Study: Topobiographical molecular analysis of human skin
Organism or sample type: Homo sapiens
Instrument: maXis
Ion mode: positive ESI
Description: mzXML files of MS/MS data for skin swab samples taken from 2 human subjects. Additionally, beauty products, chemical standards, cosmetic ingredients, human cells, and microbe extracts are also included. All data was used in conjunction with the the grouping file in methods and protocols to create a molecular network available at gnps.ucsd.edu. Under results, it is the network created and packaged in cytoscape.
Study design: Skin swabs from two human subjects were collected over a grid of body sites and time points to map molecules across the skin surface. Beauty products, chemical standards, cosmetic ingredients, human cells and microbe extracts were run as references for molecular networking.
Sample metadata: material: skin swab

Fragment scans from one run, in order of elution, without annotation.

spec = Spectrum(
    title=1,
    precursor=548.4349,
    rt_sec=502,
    Mz=[115.1119,117.0880,173.1522,174.1550,180.1435,211.0341,231.1959,233.1729,243.1720,269.7190,272.1921,272.6980,291.2102,298.7335,347.2234,357.2779,410.9607,425.3022,474.8569,482.3787,519.0017,539.9099,540.4123,540.9164,541.4193,542.3926,542.8905,546.3754],
    h=[19,10,20,10,8,8,9,12,12,19,20,7,10,16,8,9,8,8,8,10,8,100,76,34,9,22,23,12]
)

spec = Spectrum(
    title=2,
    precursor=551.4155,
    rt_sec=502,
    Mz=[173.1521,185.1450,212.1765,223.0596,233.1685,243.1763,269.7184,272.1959,291.2204,298.7391,300.2429,324.0290,328.7594,385.8002,388.7826,518.3859,536.9869,539.9104,540.4130,540.4952,540.9150,541.4957,542.3842,542.8936,543.3751,548.4216,548.9256,549.4230],
    h=[29,17,24,14,20,34,57,23,16,21,13,13,13,13,14,13,24,59,100,15,41,14,27,56,13,56,77,52]
)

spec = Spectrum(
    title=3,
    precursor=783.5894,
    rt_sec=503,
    Mz=[115.1113,117.0899,159.1411,173.1167,173.1546,175.1330,205.1065,231.1933,233.1766,269.7144,270.2216,272.1943,330.2391,333.2192,349.2528,379.9619,529.4989,772.5812,773.1278,780.0367,780.0952,780.4691,780.5920,781.0970,781.2123,781.3101,781.5151,781.5939],
    h=[6,12,5,4,19,6,4,7,6,4,4,4,4,4,4,4,4,7,4,4,6,5,100,97,4,5,7,30]
)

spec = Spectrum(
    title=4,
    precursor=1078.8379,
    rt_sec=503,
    Mz=[173.1525,231.2015,355.2491,425.3276,505.8738,851.7149,1045.7189,1061.8007,1062.7998,1065.3960,1074.6744,1076.6959,1078.8267],
    h=[12,8,9,7,8,6,8,10,10,5,7,7,100]
)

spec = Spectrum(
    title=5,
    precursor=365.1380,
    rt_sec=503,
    Mz=[149.0217,149.1334,151.1162,215.8879,243.1094,365.1352],
    h=[6,6,7,6,6,100]
)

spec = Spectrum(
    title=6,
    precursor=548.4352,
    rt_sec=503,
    Mz=[115.0765,115.1119,117.0918,173.1523,174.1559,175.1326,214.1521,231.1932,233.1737,243.1758,250.1962,269.7193,270.2190,272.1956,298.7400,301.2141,327.7586,328.2610,330.2392,347.2760,463.3705,510.8983,539.9113,540.4149,540.9141,541.4196,542.3885,542.8935],
    h=[5,12,12,23,6,9,6,12,12,7,5,17,9,6,7,7,6,6,7,6,5,6,100,62,16,8,26,20]
)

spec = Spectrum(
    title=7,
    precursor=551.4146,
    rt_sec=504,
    Mz=[115.1113,117.0905,173.1524,174.1559,214.1546,231.1983,233.1736,243.1755,255.1544,269.7184,272.2002,298.7405,301.2162,313.1984,327.7575,330.2388,347.2777,463.3621,539.9127,540.4146,540.9183,542.3891,542.8911,543.3958,548.4255,548.9285,549.4309,551.4077],
    h=[18,15,31,6,15,24,8,17,6,17,10,7,12,7,8,7,10,8,36,47,34,53,25,7,66,87,49,100]
)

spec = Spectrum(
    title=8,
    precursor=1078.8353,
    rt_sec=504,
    Mz=[115.0767,115.1106,116.1132,135.0855,173.1533,231.1915,235.1865,244.0930,255.2413,289.2408,347.2767,462.2306,553.3731,666.4979,777.1962,1062.8340,1063.7821,1074.7666],
    h=[79,38,62,59,100,56,68,59,71,100,62,56,59,71,59,47,47,50]
)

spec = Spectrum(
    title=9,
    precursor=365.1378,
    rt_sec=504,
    Mz=[135.0070,243.1025,301.1840,319.2825,352.2725,365.1343],
    h=[6,3,4,5,4,100]
)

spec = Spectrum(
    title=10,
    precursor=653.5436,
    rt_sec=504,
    Mz=[95.0848,123.1206,125.1318,133.1035,147.1189,155.0767,160.1257,186.1283,233.2301,241.1788,259.9222,261.2226,263.2382,293.8319,301.2220,335.2556,337.2729,338.2754,339.2834,355.2851,599.5034,600.5101,617.5125,618.5197,619.5243,621.5250,635.5295,650.4634],
    h=[7,8,7,12,7,7,8,8,7,11,7,20,16,7,7,10,57,15,15,16,24,13,100,26,12,7,11,7]
)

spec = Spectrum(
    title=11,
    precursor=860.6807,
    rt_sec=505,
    Mz=[115.1106,123.0808,133.0846,173.1530,183.9889,214.1561,231.1949,233.1745,235.1742,241.2035,243.1775,249.2105,269.7184,289.2355,300.1877,306.1695,307.7439,328.2584,385.7893,413.2704,446.8151,464.3102,476.3830,483.3731,485.3377,553.3937,843.6426,857.5541],
    h=[67,34,38,77,33,41,100,58,31,34,34,33,36,34,30,34,42,31,33,55,36,31,31,33,41,44,44,31]
)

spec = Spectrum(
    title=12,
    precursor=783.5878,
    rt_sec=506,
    Mz=[115.1123,117.0897,118.0955,157.1198,173.1535,175.1322,231.1956,232.2032,233.1748,289.2264,301.1391,393.2968,394.3003,413.2644,414.2694,543.3911,772.0822,775.0704,779.8309,780.3862,780.5944,780.6859,780.7065,780.8613,781.0941,781.3177,781.5964],
    h=[7,7,3,3,17,5,6,3,6,2,2,60,12,23,8,2,5,2,2,2,75,2,2,3,100,2,46]
)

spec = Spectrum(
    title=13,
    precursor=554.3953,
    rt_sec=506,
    Mz=[115.1117,173.1528,185.1338,214.1535,215.1589,231.1949,243.1752,272.1955,272.7004,289.2354,301.2199,301.7179,311.2181,359.7591,369.2585,427.3015,429.2838,505.3337,542.3899,542.8936,543.3921,543.8928,550.9022,551.4045,551.9063,552.4082],
    h=[5,16,4,10,3,8,10,10,5,3,6,4,3,3,3,4,4,3,17,27,18,4,69,100,58,27]
)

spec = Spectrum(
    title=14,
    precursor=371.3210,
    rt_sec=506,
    Mz=[111.0452,129.0538,130.0610,147.0638,217.1867,241.1808,367.8369,368.1470,368.4249,368.8947,369.3806,369.4277],
    h=[5,19,5,9,5,4,5,5,85,3,10,100]
)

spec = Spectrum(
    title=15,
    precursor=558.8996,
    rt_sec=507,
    Mz=[115.1123,117.0929,173.1530,193.0125,209.0306,231.1942,247.0479,251.1601,252.1631,280.1841,280.6901,309.7110,327.7579,338.2257,365.1461,405.3196,413.2571,435.7851,539.2663,539.4867,539.9147,550.3760,550.8801,551.3718,551.8934,553.8596,553.9356,556.4290],
    h=[40,30,39,22,22,46,26,32,17,26,27,18,18,27,21,24,18,20,20,18,27,100,66,50,18,20,29,20]
)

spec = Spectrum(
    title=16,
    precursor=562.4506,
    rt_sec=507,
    Mz=[115.1120,116.0767,117.0913,173.1538,174.1567,175.1314,179.0657,189.0030,247.0470,249.0642,251.0728,291.2305,303.2232,338.2390,359.2662,410.2918,539.9164,550.3731,550.8788,551.3871,553.9249,554.4277,554.9313,558.8980,559.3901,559.8895,560.3671,560.8644],
    h=[27,20,27,41,38,17,17,17,21,19,20,18,19,19,18,22,27,27,44,46,53,51,17,60,63,100,33,48]
)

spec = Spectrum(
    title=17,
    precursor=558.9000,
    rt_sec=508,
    Mz=[115.1112,173.1509,174.0707,174.1568,189.0074,203.1664,205.0069,231.1950,251.0555,251.1615,280.1815,289.2343,305.0912,307.1025,309.7074,550.3763,550.8777,551.3741,553.9294,554.4312,555.3850,555.8954],
    h=[59,37,14,20,15,15,23,26,23,19,50,17,17,17,21,93,100,63,57,16,26,31]
)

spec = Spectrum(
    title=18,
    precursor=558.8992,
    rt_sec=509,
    Mz=[115.1105,117.0898,163.0041,173.1524,174.1579,231.1939,233.1781,249.0583,251.1600,280.1826,281.1775,307.1045,309.2020,309.7030,365.1459,367.2478,423.1847,539.9121,550.3766,550.8799,551.3796,551.8746,553.9288,554.4329,555.3877,555.8932,555.9413,558.8914],
    h=[9,5,4,18,4,7,4,4,5,6,4,4,6,5,4,4,4,4,46,16,14,7,12,7,9,8,3,100]
)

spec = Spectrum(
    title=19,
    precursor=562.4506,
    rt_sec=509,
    Mz=[115.1120,116.1145,173.1543,199.1285,212.0954,231.1916,233.1760,280.1840,289.2380,290.2373,298.7495,339.2159,341.7840,365.2990,405.3241,407.3157,539.2775,539.9042,550.3796,551.3818,553.9277,554.4255,554.9308,558.8922,559.3870,559.8921,560.3648,560.8630],
    h=[20,11,24,13,11,16,30,15,13,11,11,11,11,11,16,14,14,11,30,31,55,32,23,61,94,100,38,25]
)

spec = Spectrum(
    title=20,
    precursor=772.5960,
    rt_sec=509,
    Mz=[115.1106,117.0896,173.1540,175.1305,227.1984,231.1948,233.1756,251.1886,269.7195,270.2178,289.2372,298.7385,299.2426,301.2242,307.2500,327.7603,328.2573,356.7764,357.2844,397.7917,407.2967,414.8224,443.8546,600.9256,677.9982,735.5439,764.0662,770.5978],
    h=[66,55,100,39,21,74,23,27,72,23,37,43,27,29,23,37,28,54,39,27,27,26,29,22,26,24,21,36]
)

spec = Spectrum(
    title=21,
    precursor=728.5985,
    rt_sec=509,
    Mz=[131.0788,133.0861,157.1210,173.1585,175.1330,177.1145,265.1718,301.7156,308.2534,315.2636,337.1040,342.3358,460.3048,522.3315,537.4061,549.3955,550.4259,553.3965,553.8791,567.8669,623.4920,693.5234,709.4415,711.5613,712.5575,713.5599,726.0347,726.5476],
    h=[32,19,23,25,31,43,33,23,23,28,59,15,25,24,23,23,22,36,20,22,19,28,23,100,42,17,24,18]
)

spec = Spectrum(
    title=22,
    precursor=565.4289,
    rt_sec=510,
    Mz=[115.1129,173.1524,190.0025,231.1977,270.1758,273.1676,291.2110,295.2342,496.8812,511.3798,521.4004,531.8885,533.3441,539.9115,540.4102,540.9100,541.4141,542.3938,553.9270,554.4310,554.9312,561.8710,562.3679,562.4412,562.8762,562.9445,563.3779,563.4437],
    h=[5,6,5,8,7,5,9,6,5,6,6,5,6,31,17,10,9,13,12,12,13,20,31,42,26,100,12,28]
)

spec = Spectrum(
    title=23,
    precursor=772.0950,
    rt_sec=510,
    Mz=[115.1108,117.0904,173.1534,174.1532,175.1323,227.2019,231.1972,232.1961,233.1752,241.2012,269.7185,270.2186,289.2368,298.7375,307.2501,327.7609,328.2578,347.2773,349.2582,356.7800,357.2816,366.2847,385.8067,386.3019,405.3181,407.3011,553.8832,715.0336],
    h=[57,39,100,12,37,14,59,22,46,13,14,15,31,48,13,50,14,15,14,33,20,13,18,28,18,19,13,17]
)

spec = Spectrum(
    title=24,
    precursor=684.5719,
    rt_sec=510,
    Mz=[101.0566,133.0870,177.1129,213.0257,217.1691,221.1359,236.1508,251.2043,265.1730,273.7067,283.1679,285.8809,309.8961,314.1384,341.3324,348.2798,353.2133,385.3626,389.2529,389.8651,553.3849,613.3240,623.5287,661.8094,667.5336,668.5369,678.0135,684.5623],
    h=[6,11,9,7,9,7,10,6,8,7,6,9,6,7,6,6,8,11,8,6,6,8,7,8,33,6,6,100]
)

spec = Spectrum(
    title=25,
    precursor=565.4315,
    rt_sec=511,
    Mz=[115.1097,117.0954,173.1518,174.1533,175.1340,200.1369,231.1966,233.1844,327.7578,400.8586,438.1996,480.3355,525.3300,539.9142,540.4108,542.8860,553.9293,554.4268,554.9384,561.8705,562.3672,562.4425,562.8666,562.9413,563.0398,563.3750,563.4440,563.8815],
    h=[12,10,39,11,11,10,10,10,22,10,17,10,10,17,40,10,26,18,17,17,24,100,19,96,11,10,20,11]
)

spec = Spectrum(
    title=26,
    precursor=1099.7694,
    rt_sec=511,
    Mz=[161.9371,211.1264,314.9846,324.9922,365.1300,465.2359,475.2986,553.3588,568.8953,615.4086,710.4477,786.5464],
    h=[79,92,100,88,83,96,79,88,79,92,83,88]
)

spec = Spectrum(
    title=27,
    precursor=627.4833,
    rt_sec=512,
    Mz=[157.1189,158.1283,166.1257,201.1366,211.1308,216.1682,233.1737,262.1964,273.2102,290.7251,291.2273,293.2096,295.1839,297.8772,322.7881,515.3571,553.3800,571.3590,585.8636,618.9594,619.1279,619.4547,619.7811,619.9722,621.9460,624.8422,625.4484,625.7896],
    h=[27,27,23,28,23,29,31,26,23,29,23,28,25,29,25,27,35,28,27,100,26,40,28,46,38,32,62,25]
)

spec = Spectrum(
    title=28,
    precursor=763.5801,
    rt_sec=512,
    Mz=[101.0966,115.1108,117.0920,159.1410,173.1526,174.1598,203.1662,231.1949,232.1980,233.1719,261.2036,289.2342,290.2294,291.2181,347.2764,349.2614,386.2931,407.2910,474.3368,523.3813,541.3850,553.8827,581.4178,590.9323,619.9543,756.5464,759.5441,762.0410],
    h=[10,48,26,12,100,11,11,50,17,11,15,18,10,12,11,15,8,12,8,15,9,10,10,14,13,9,9,20]
)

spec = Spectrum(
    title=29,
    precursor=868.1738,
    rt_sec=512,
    Mz=[115.1111,117.0911,118.0924,159.1375,173.1516,175.1268,175.1471,205.1177,231.1904,233.1754,234.1812,248.2008,291.2126,371.2358,407.3105,408.2926,487.3149,521.4001,543.3956,553.3883,553.9108,597.9366,600.3309,783.0583,784.0699,785.5615,786.0629,860.1448],
    h=[100,45,28,20,85,24,17,17,29,34,15,18,27,15,31,16,22,16,20,19,18,15,17,15,15,32,32,20]
)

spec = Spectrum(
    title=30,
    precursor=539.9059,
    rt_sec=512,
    Mz=[115.1114,117.0912,173.1542,174.1563,175.1339,185.1338,214.1538,231.1948,232.1927,233.1737,241.1991,243.1767,269.7194,270.2211,272.1971,289.2365,291.2153,298.7377,299.2393,301.2166,327.7604,330.2381,347.2789,356.7819,405.3240,463.3592,485.3372,539.9135],
    h=[35,14,87,10,13,6,25,34,9,36,10,15,29,9,16,19,7,26,10,13,9,9,10,9,9,6,6,100]
)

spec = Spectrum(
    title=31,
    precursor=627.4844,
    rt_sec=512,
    Mz=[99.0797,117.0856,141.1248,149.0434,156.1778,157.1228,173.1534,215.1564,233.1744,243.1774,274.2069,284.2160,290.7251,291.2236,323.2383,426.8006,515.3731,553.3261,553.5693,618.9550,619.4611,619.9739,621.4274,623.8068,624.7963,625.1320,625.4783,625.8095],
    h=[29,17,16,17,16,59,16,29,28,47,30,18,16,17,15,19,17,15,16,50,100,55,24,16,41,32,22,16]
)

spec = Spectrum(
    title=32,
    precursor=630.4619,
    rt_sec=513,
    Mz=[103.0247,115.1169,117.0921,157.1212,166.0898,195.8094,224.1654,235.1610,273.2048,283.2682,315.9169,322.2311,336.7669,389.3000,407.2953,429.2805,469.3116,553.3805,553.8922,604.8405,618.9590,619.4648,619.9630,621.9485,627.4719,627.9728,628.4755,628.7673],
    h=[10,10,13,17,8,8,8,8,8,10,8,8,9,8,8,12,10,12,10,8,17,25,13,10,100,74,39,8]
)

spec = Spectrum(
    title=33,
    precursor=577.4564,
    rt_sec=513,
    Mz=[115.1114,117.0891,143.1038,172.1344,173.1528,200.8632,203.1776,227.1999,233.1708,241.1988,243.1784,269.7138,269.8718,272.2031,283.2649,289.2314,298.7419,327.7581,343.2152,365.1498,385.3754,385.8087,550.3604,556.4264,568.9288,569.4303,571.4178,571.9280],
    h=[36,20,20,20,75,18,19,20,38,20,18,36,21,53,22,19,64,21,22,22,20,41,20,19,100,97,26,27]
)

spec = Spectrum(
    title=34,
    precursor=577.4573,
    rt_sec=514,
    Mz=[115.1105,116.1152,117.0943,159.1367,173.1537,175.1350,192.1597,214.1527,231.1940,243.1781,269.7195,278.7157,289.2302,298.7397,299.2417,301.2133,327.7592,540.4175,541.4182,553.3726,568.9351,569.4324,569.9318,571.4157,571.9081,574.4292,575.4234,575.4421],
    h=[25,11,10,14,30,16,11,17,43,11,20,13,12,11,10,14,12,11,11,16,100,84,37,34,25,11,16,12]
)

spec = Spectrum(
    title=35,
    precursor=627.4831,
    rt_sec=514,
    Mz=[135.0461,157.1180,173.1565,174.1434,187.1548,257.2492,284.1891,290.7195,320.2568,329.7439,349.2598,356.7980,368.2754,505.3278,511.8740,539.4724,540.0636,618.9606,619.1142,619.4560,619.9755,620.9594,621.4321,624.5439,624.7936,625.3936,625.4474,625.7936],
    h=[20,23,22,23,27,25,20,21,22,23,25,21,22,21,21,21,26,100,44,63,27,24,30,24,34,23,33,21]
)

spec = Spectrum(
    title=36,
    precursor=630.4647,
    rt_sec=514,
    Mz=[100.0856,123.9425,133.0894,157.1233,162.1420,173.1505,223.0712,231.2000,239.1635,261.7076,380.2638,380.7680,386.7855,401.2844,444.3554,463.3593,585.7720,587.8718,615.0975,618.9540,619.4587,619.9682,621.4278,621.9408,622.5458,627.4739,627.9751,628.4753],
    h=[14,10,12,22,12,11,11,11,10,11,12,10,10,10,12,11,11,11,14,29,19,14,17,14,11,76,100,38]
)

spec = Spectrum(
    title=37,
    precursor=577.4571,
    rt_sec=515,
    Mz=[108.0859,115.1110,117.0899,173.1528,231.1953,232.2014,233.1747,243.1760,269.7193,270.2227,270.7215,272.1939,289.2371,291.2186,298.7418,299.2395,330.2349,356.7842,405.3178,406.3331,503.3433,568.9332,569.4372,569.9373,570.4365,571.4114,571.9121,572.4139],
    h=[7,15,39,45,19,8,13,7,18,13,8,9,8,7,19,7,15,7,7,8,7,83,100,33,15,44,13,11]
)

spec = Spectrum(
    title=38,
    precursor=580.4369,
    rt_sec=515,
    Mz=[115.1109,117.0914,173.1521,175.1334,214.1540,231.1952,233.1745,243.1745,272.1929,289.2376,298.7388,301.7190,327.7600,356.7791,359.7559,429.3036,568.9302,569.4348,569.9363,570.4410,571.4117,571.9106,572.4047,577.4465,577.9460,578.4500,578.7641,578.8035],
    h=[16,23,28,10,6,17,10,8,11,7,12,8,7,6,7,7,57,32,15,9,19,16,7,98,100,60,18,8]
)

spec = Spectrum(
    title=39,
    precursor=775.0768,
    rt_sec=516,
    Mz=[101.0963,115.1113,117.0905,173.1530,174.1566,175.1318,231.1950,232.1989,233.1739,269.7182,272.1969,289.2354,291.2165,298.7404,299.2431,301.2150,327.7580,330.2352,347.2781,356.7825,357.2824,385.8024,405.3158,414.8271,443.8404,772.0806,772.5825,773.0842],
    h=[4,23,24,49,4,10,25,4,19,13,6,10,6,19,6,4,11,5,6,8,5,8,6,5,5,82,100,41]
)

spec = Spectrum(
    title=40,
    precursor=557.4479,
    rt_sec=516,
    Mz=[99.0802,117.0890,173.1535,174.1528,175.1301,215.1667,231.1904,233.1719,233.2056,262.7052,283.7368,290.2235,291.2190,321.2467,355.0614,407.2792,514.8471,527.3862,537.4333,537.4677,542.0338,550.3727,551.3616,553.8813,554.3857,554.8865,555.4183,555.4513],
    h=[16,40,100,26,44,17,24,50,17,21,18,17,33,21,17,21,18,73,19,29,18,31,20,39,40,42,21,19]
)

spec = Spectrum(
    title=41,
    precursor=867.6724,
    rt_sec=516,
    Mz=[115.1116,117.0910,118.0910,129.0991,133.0871,157.1241,173.1547,174.1603,175.1310,185.1340,195.1033,231.1948,232.2004,233.1738,289.2387,291.2138,369.2550,429.2823,598.4470,621.6880,671.5267,783.0765,785.5528,786.5504,787.0464,805.5111,852.5617,859.1516],
    h=[100,99,13,13,13,13,68,22,19,14,15,44,41,34,31,16,13,25,18,13,13,15,34,24,16,14,15,15]
)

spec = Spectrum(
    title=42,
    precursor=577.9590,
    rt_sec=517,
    Mz=[115.1109,117.0900,173.1533,174.1570,175.1306,231.1947,232.1980,233.1736,241.2022,243.1749,269.7198,270.2202,272.1962,289.2360,298.7388,299.2401,301.2156,327.7611,328.2620,356.7786,369.2586,568.9330,569.4348,569.9361,570.4363,571.4099,571.9111,572.4135],
    h=[17,16,34,4,6,11,3,9,4,6,15,6,3,5,9,5,4,6,4,7,3,100,54,29,5,18,12,5]
)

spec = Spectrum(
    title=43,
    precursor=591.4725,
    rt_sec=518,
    Mz=[115.1102,117.0920,169.1065,173.1297,174.1541,247.0439,280.6889,306.2288,320.7519,333.1590,349.2751,350.2418,371.8978,545.8644,571.9013,572.5244,580.3999,582.9476,583.4504,583.9445,587.9059,588.4166,588.9073,589.3986,589.8816],
    h=[34,20,21,18,21,28,25,18,20,21,18,20,20,18,18,18,45,73,54,21,33,100,80,60,68]
)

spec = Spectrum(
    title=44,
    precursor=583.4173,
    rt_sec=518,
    Mz=[115.1114,117.0910,173.1528,174.1565,185.1338,214.1545,231.1942,233.1739,243.1758,272.1958,272.6996,289.2347,301.2174,301.7215,311.2174,330.2387,369.2610,429.2810,485.3466,571.4129,571.9132,572.4146,572.9175,579.9247,580.4266,580.9283,581.4290],
    h=[7,4,16,2,5,12,8,2,9,6,5,3,5,4,2,4,3,3,2,13,18,10,4,77,100,83,22]
)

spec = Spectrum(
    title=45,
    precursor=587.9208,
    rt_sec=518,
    Mz=[115.1123,117.0893,162.1321,173.1512,231.1944,233.1712,252.1506,305.0876,347.2728,409.2294,569.4445,569.5028,572.4863,578.7697,579.4018,579.9000,580.4108,581.1959,582.9526,583.4417,583.9119,584.4099,584.9080,585.5046,586.0981,587.9132],
    h=[8,8,5,17,11,6,5,8,8,5,7,5,6,5,34,21,7,5,9,6,7,6,12,7,7,100]
)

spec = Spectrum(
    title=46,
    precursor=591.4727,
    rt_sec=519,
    Mz=[115.1108,117.0900,173.1524,189.0011,233.1721,280.1840,281.1828,292.2157,305.0873,309.1026,309.2043,338.2225,347.2740,405.3214,568.9359,579.4008,579.8959,580.3994,581.4009,582.9510,583.4492,583.9495,587.9113,588.4120,588.9136,589.3787,589.4175,589.8769],
    h=[10,9,44,15,12,15,12,11,9,9,12,12,12,10,11,22,16,19,11,56,36,9,53,83,100,43,42,22]
)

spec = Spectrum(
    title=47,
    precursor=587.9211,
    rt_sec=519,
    Mz=[115.1123,117.0918,173.1523,209.0357,231.1964,233.1732,249.0641,280.1819,305.0924,311.2981,481.2390,481.3695,579.3972,579.9012,580.4078,580.8910,581.0943,582.9524,583.4495,584.4050,584.9056,585.4307,586.1012,587.9127],
    h=[8,4,12,4,9,6,5,9,4,5,4,4,13,24,9,11,10,10,9,7,5,6,4,100]
)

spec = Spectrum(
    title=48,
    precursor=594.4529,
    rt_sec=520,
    Mz=[115.1108,173.1523,175.1307,231.1952,232.2019,233.1909,243.1737,298.7410,330.2322,343.2931,347.2348,360.2169,372.3047,553.9258,568.9350,569.4318,582.9516,583.4524,583.9496,590.8934,591.3898,591.4633,591.5825,591.8938,591.9646,592.1337,592.3951,592.4661],
    h=[7,16,5,10,9,5,9,5,5,8,5,5,6,5,12,11,30,20,18,19,18,100,5,20,96,5,7,68]
)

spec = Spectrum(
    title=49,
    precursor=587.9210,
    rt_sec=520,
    Mz=[115.1136,117.0916,173.1541,232.2005,233.1713,249.0625,251.1612,280.1842,307.1046,309.2023,338.2334,367.2466,569.4279,579.4005,579.8962,580.4071,580.7590,580.8980,582.9541,583.4573,584.4088,584.9097,586.0988,587.9122],
    h=[4,10,9,3,4,3,4,5,4,4,3,4,3,15,12,8,5,5,10,5,10,5,6,100]
)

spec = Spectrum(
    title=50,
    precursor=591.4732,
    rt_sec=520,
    Mz=[115.1124,117.0893,173.1538,174.1512,175.1289,231.1931,249.0424,249.0641,251.1637,365.1432,405.3180,521.4326,568.9348,571.4196,579.3979,579.8997,582.9482,583.4525,583.9517,584.4558,587.9124,588.0931,588.4109,588.9152,589.4000,589.7214,589.8171,589.8879],
    h=[30,14,20,9,12,18,11,17,16,11,9,9,17,9,18,41,23,29,21,14,62,12,100,79,77,9,9,63]
)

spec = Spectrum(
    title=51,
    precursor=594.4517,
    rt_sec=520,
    Mz=[115.1087,117.0907,123.9427,173.1543,174.1542,231.1954,243.1808,261.1964,291.2198,298.7429,309.2353,327.7654,347.2732,463.3705,568.9327,569.4372,570.4192,571.4048,582.9458,583.4571,583.9517,590.8901,591.3890,591.4630,591.8969,591.9659,592.3914,592.4671],
    h=[6,8,3,18,3,8,4,3,9,4,4,4,6,5,11,10,4,5,14,15,8,17,25,99,11,100,5,47]
)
